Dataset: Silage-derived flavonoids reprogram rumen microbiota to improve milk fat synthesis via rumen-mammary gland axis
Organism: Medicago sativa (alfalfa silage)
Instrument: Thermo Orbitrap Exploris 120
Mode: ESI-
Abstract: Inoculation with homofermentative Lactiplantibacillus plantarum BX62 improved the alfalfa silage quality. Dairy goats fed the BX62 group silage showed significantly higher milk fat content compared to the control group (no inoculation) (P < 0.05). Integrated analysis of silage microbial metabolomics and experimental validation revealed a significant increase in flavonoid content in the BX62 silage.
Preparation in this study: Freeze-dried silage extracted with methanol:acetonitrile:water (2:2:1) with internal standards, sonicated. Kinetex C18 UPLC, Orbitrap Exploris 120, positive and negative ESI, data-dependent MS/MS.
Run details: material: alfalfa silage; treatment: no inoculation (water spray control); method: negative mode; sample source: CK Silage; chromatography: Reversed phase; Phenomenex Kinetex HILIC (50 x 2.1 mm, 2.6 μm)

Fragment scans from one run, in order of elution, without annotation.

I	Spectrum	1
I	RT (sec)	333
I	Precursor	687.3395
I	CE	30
|ProductMz|I %|
|:---|:---|
|96.9597|22|
|110.9849|11|
|167.0109|8|
|255.2319|100|
|256.2353|30|
|279.2318|76|
|280.2351|72|
|281.2469|91|
|282.2504|9|
|283.2628|3|
|423.2497|6|
|424.2546|4|
|449.2639|4|
|517.2090|6|
|655.3130|12|
|687.3402|10|

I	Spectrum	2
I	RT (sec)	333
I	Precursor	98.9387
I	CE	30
|ProductMz|I %|
|:---|:---|
|55.0188|1|
|98.9388|100|

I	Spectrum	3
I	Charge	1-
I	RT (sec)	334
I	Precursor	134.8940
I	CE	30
|ProductMz|I %|
|:---|:---|
|99.9259|1|
|134.8941|100|

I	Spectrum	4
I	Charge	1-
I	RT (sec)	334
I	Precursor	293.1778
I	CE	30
|ProductMz|I %|
|:---|:---|
|96.9597|20|
|293.1778|100|

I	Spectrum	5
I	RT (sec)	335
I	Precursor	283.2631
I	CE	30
|ProductMz|I %|
|:---|:---|
|80.9649|9|
|283.2630|100|

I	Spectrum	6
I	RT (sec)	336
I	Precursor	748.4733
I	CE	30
|ProductMz|I %|
|:---|:---|
|78.9588|4|
|152.9953|13|
|171.0056|4|
|255.2320|100|
|256.2354|23|
|279.2320|11|
|280.2352|6|
|281.2473|43|
|282.2507|15|
|283.2611|8|
|509.2858|4|
|510.2902|4|
|511.2971|9|

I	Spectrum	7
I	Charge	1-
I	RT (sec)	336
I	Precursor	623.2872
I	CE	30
|ProductMz|I %|
|:---|:---|
|96.9597|12|
|277.2164|4|
|345.0636|2|
|579.2452|1|
|623.2864|100|

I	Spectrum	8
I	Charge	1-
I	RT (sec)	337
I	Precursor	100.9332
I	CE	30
|ProductMz|I %|
|:---|:---|
|99.9254|3|
|100.9332|100|

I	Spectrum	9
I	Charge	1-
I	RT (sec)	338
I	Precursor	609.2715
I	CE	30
|ProductMz|I %|
|:---|:---|
|96.9597|12|
|277.2164|3|
|331.0480|2|
|609.2688|100|

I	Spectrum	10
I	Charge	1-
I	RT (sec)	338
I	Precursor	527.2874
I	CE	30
|ProductMz|I %|
|:---|:---|
|96.9597|4|
|527.2870|100|

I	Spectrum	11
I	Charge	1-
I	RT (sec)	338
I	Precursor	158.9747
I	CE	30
|ProductMz|I %|
|:---|:---|
|100.9333|100|
|101.9334|6|
|158.9749|4|

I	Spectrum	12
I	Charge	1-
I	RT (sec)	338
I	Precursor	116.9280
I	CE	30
|ProductMz|I %|
|:---|:---|
|73.0293|1|
|99.9254|4|
|116.9281|100|

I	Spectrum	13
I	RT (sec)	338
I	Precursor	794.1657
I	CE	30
|ProductMz|I %|
|:---|:---|
|94.9806|16|
|101.0240|4|
|125.0243|6|
|134.9750|5|
|148.9906|9|
|152.9856|12|
|164.9857|28|
|178.8835|8|
|196.8947|6|
|206.9964|9|
|225.0066|100|
|226.0107|7|
|255.2314|9|
|537.2715|39|
|538.2759|10|

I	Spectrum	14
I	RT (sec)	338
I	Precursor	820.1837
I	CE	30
|ProductMz|I %|
|:---|:---|
|91.0605|37|
|94.9805|16|
|122.9754|5|
|125.0241|7|
|134.9753|7|
|148.9912|10|
|152.9847|11|
|164.9857|30|
|206.9966|8|
|225.0066|100|
|226.0095|6|
|255.2322|6|
|281.2459|4|
|537.2731|20|
|538.2777|5|
|563.2875|24|
|564.2875|8|

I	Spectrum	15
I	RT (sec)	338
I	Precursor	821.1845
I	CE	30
|ProductMz|I %|
|:---|:---|
|94.9805|19|
|125.0240|7|
|134.9750|8|
|148.9911|10|
|152.9847|12|
|164.9858|33|
|206.9958|10|
|225.0067|100|
|226.0101|22|
|227.0032|11|
|251.0940|6|
|255.2316|8|
|537.2727|11|
|538.2764|14|
|563.2858|10|
|564.2896|18|
|565.2936|8|
|627.3885|10|

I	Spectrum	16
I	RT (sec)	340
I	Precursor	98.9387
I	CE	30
|ProductMz|I %|
|:---|:---|
|97.9310|3|
|98.9388|100|
|99.0084|2|

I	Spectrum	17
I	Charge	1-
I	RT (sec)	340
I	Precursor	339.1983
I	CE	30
|ProductMz|I %|
|:---|:---|
|183.0113|2|
|339.1984|100|

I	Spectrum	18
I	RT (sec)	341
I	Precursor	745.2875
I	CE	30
|ProductMz|I %|
|:---|:---|
|78.9589|5|
|96.9597|17|
|152.9952|27|
|171.0058|5|
|227.0315|8|
|253.2162|19|
|255.2319|45|
|279.2318|86|
|280.2353|4|
|281.2473|100|
|282.2507|5|
|501.2141|4|
|509.2864|93|
|510.2896|6|
|637.2300|49|
|638.2330|10|
|745.2899|49|

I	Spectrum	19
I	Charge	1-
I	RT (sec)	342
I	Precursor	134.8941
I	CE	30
|ProductMz|I %|
|:---|:---|
|99.9255|1|
|134.8942|100|

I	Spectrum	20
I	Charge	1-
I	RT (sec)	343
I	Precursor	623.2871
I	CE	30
|ProductMz|I %|
|:---|:---|
|96.9597|13|
|277.2161|5|
|345.0638|2|
|623.2860|100|

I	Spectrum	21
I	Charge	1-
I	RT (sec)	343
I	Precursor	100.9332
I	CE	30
|ProductMz|I %|
|:---|:---|
|99.9255|3|
|100.9332|100|

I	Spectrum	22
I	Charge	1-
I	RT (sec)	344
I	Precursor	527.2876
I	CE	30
|ProductMz|I %|
|:---|:---|
|96.9597|4|
|527.2873|100|

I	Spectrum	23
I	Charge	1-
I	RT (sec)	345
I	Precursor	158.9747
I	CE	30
|ProductMz|I %|
|:---|:---|
|100.9333|100|
|101.9334|7|
|158.9749|4|

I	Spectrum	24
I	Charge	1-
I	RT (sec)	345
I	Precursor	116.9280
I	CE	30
|ProductMz|I %|
|:---|:---|
|73.0293|2|
|99.9254|3|
|116.9281|100|

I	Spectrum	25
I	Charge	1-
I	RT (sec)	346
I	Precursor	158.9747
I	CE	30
|ProductMz|I %|
|:---|:---|
|100.9332|100|
|101.9333|26|
|102.9312|4|

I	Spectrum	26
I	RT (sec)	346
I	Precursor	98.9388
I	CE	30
|ProductMz|I %|
|:---|:---|
|55.0188|1|
|98.9388|100|

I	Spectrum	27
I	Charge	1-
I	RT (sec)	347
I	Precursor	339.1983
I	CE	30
|ProductMz|I %|
|:---|:---|
|183.0115|2|
|339.1983|100|

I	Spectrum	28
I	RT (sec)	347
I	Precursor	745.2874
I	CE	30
|ProductMz|I %|
|:---|:---|
|78.9588|4|
|96.9597|13|
|152.9952|26|
|171.0059|5|
|227.0314|7|
|253.2162|16|
|255.2319|38|
|279.2318|81|
|280.2352|4|
|281.2473|100|
|282.2510|4|
|501.2135|3|
|509.2863|88|
|510.2897|4|
|637.2299|37|
|638.2348|7|
|745.2913|34|

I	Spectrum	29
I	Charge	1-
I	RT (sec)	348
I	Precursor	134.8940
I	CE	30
|ProductMz|I %|
|:---|:---|
|99.9252|1|
|134.8941|100|

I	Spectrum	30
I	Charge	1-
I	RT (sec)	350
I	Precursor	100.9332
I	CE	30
|ProductMz|I %|
|:---|:---|
|99.9255|2|
|100.9332|100|

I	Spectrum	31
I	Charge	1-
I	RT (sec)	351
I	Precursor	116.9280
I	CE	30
|ProductMz|I %|
|:---|:---|
|73.0293|5|
|99.0085|1|
|99.9254|3|
|116.9281|100|

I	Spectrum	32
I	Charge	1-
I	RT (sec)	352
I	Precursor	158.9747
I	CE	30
|ProductMz|I %|
|:---|:---|
|100.9332|100|
|101.9333|6|
|158.9748|3|

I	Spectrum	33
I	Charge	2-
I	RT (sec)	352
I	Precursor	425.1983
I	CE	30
|ProductMz|I %|
|:---|:---|
|89.0242|10|
|113.0241|44|
|115.0033|10|
|155.0345|3|
|157.0137|7|
|164.0712|4|
|255.2318|5|
|367.0867|11|
|425.1978|19|
|437.3043|10|
|439.3199|100|
|440.3232|28|
|441.3255|3|
|657.3618|7|

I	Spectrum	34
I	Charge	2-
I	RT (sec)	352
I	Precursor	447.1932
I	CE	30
|ProductMz|I %|
|:---|:---|
|96.9598|4|
|113.0240|44|
|115.0035|8|
|152.9951|13|
|155.0346|4|
|157.0136|7|
|277.2157|6|
|279.2311|17|
|301.0333|13|
|327.0514|7|
|367.0877|16|
|425.1977|44|
|425.6985|19|
|426.2027|5|
|437.3077|6|
|439.3193|100|
|440.3217|26|
|657.3633|8|

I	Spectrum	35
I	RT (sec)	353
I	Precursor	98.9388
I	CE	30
|ProductMz|I %|
|:---|:---|
|55.0188|2|
|71.0137|1|
|98.9388|100|

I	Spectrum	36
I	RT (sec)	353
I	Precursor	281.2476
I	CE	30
|ProductMz|I %|
|:---|:---|
|280.2351|22|
|281.1400|1|
|281.2469|100|
|281.3287|1|

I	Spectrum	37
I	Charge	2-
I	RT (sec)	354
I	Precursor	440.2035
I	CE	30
|ProductMz|I %|
|:---|:---|
|95.0137|5|
|101.0240|21|
|113.0240|100|
|115.0032|19|
|119.0346|13|
|127.0399|5|
|139.0030|5|
|155.0344|9|
|157.0137|21|
|164.0704|5|
|217.0347|7|
|277.0552|9|
|369.2735|5|
|397.0968|29|
|398.1016|5|
|437.3035|15|
|440.2069|52|
|657.3611|13|

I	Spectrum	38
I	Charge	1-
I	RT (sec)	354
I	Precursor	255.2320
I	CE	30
|ProductMz|I %|
|:---|:---|
|211.2060|5|
|255.2319|100|

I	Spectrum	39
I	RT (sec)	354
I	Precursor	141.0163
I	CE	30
|ProductMz|I %|
|:---|:---|
|59.0136|100|
|141.0173|3|

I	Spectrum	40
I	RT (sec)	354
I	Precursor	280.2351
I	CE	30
|ProductMz|I %|
|:---|:---|
|59.0136|2|
|78.9587|2|
|116.9718|2|
|280.2349|100|

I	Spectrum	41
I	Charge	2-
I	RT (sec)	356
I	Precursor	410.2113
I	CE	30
|ProductMz|I %|
|:---|:---|
|89.0242|42|
|111.0084|40|
|113.0241|8|
|130.0867|9|
|152.9952|13|
|277.2164|11|
|279.2317|7|
|314.0432|8|
|329.0656|22|
|410.2108|34|
|471.3455|9|
|499.3406|54|
|500.3443|16|
|567.3667|21|
|585.3781|9|
|627.3876|100|
|628.3912|39|
|671.3802|10|

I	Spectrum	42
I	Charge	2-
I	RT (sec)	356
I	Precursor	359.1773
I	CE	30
|ProductMz|I %|
|:---|:---|
|85.0291|15|
|89.0241|3|
|95.0135|4|
|113.0240|54|
|133.0136|6|
|175.0240|6|
|235.0446|8|
|277.2161|52|
|278.2193|5|
|359.1762|29|
|437.3041|13|
|438.3070|4|
|439.3197|100|
|440.3233|27|

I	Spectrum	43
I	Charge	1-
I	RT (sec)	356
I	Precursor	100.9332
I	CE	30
|ProductMz|I %|
|:---|:---|
|73.0293|1|
|100.9332|100|

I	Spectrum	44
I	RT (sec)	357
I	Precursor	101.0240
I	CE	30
|ProductMz|I %|
|:---|:---|
|73.0292|100|
|101.0242|92|

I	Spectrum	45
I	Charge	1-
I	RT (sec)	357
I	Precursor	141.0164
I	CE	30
|ProductMz|I %|
|:---|:---|
|59.0136|100|
|60.0169|4|

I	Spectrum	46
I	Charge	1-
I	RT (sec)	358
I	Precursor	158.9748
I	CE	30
|ProductMz|I %|
|:---|:---|
|100.9332|100|
|101.9333|6|
|158.9748|3|

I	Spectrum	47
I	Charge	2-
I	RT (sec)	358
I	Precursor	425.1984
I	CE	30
|ProductMz|I %|
|:---|:---|
|89.0242|9|
|113.0240|36|
|115.0032|10|
|155.0344|5|
|157.0135|8|
|359.1765|3|
|367.0863|15|
|425.1982|26|
|437.3041|8|
|439.3195|100|
|440.3232|28|
|657.3612|3|

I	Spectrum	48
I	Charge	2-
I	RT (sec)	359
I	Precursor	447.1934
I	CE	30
|ProductMz|I %|
|:---|:---|
|113.0241|35|
|115.0036|11|
|118.9689|41|
|131.0343|6|
|141.0162|18|
|157.0143|7|
|200.9451|18|
|279.2327|6|
|282.9436|19|
|283.2646|14|
|301.0332|7|
|365.2657|13|
|367.0862|16|
|425.1982|36|
|425.6997|12|
|437.3050|8|
|439.3196|100|
|440.3219|23|

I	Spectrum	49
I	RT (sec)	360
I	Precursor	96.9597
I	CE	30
|ProductMz|I %|
|:---|:---|
|69.0344|1|
|78.9588|8|
|96.9598|100|

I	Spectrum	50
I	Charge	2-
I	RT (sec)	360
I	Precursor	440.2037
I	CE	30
|ProductMz|I %|
|:---|:---|
|101.0240|22|
|113.0240|100|
|115.0033|23|
|119.0344|13|
|127.0395|6|
|139.0035|7|
|155.0343|10|
|157.0136|25|
|161.0450|5|
|179.0553|5|
|217.0345|10|
|277.0561|12|
|277.2154|7|
|397.0967|39|
|437.3038|18|
|440.2056|59|
|657.3611|11|
|658.3605|5|
